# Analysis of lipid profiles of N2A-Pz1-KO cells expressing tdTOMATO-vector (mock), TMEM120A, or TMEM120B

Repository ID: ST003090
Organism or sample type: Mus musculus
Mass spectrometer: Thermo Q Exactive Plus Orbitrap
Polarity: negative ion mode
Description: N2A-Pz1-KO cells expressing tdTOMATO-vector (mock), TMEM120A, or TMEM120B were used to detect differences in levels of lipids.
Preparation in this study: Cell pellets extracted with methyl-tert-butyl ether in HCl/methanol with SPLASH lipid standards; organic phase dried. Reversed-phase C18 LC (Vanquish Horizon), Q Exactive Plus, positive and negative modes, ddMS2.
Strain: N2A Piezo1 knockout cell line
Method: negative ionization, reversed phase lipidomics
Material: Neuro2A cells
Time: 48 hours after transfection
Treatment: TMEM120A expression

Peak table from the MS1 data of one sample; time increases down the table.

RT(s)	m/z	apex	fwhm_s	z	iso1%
1335	322.995	6.8e4	7	-	-
1335	269.013	5.4e4	12	-	-
1335	855.005	5.1e4	10	-	-
1335	743.012	4.7e4	10	-	-
1335	894.624	4.6e4	9	-	-
1335	895.022	4.5e4	8	-	-
1335	892.533	4.5e4	6	-	-
1336	209.004	3.0e5	3	-	-
1336	649.009	2.9e5	8	1	22
1336	731.013	2.2e5	8	-	-
1336	757.029	1.2e5	8	-	-
1336	456.017	1.2e5	9	-	-
1336	813.018	1.1e5	7	1	25
1336	611.041	1.1e5	9	-	-
1336	566.043	7.6e4	8	-	-
1336	306.981	7.6e4	8	-	-
1336	648.046	6.4e4	5	-	-
1336	579.005	6.4e4	10	-	-
1336	238.031	9.8e4	7	-	-
1336	693.045	6.2e4	10	-	-
1336	692.965	5.6e4	8	-	-
1336	240.979	5.5e4	154	-	-
1336	483.001	4.6e4	4	-	-
1336	799.002	4.5e4	9	-	-
1336	400.998	4.0e4	8	-	-
1336	582.980	3.8e4	6	-	-
1337	200.945	2.4e5	6	-	-
1337	238.994	1.7e5	7	-	-
1337	364.951	1.7e5	5	-	-
1337	446.954	1.1e5	7	-	-
1337	844.611	1.1e5	17	1	50
1337	528.957	8.5e4	6	-	-
1337	709.023	5.5e4	16	1	25
1337	351.016	4.0e4	15	-	-
1337	203.023	2.4e5	145	-	-
1337	282.948	2.1e5	7	-	-
1337	320.034	1.5e5	7	1	15
1337	402.037	1.4e5	7	1	19
1337	872.642	1.2e5	18	1	56
1337	627.019	1.0e5	19	1	16
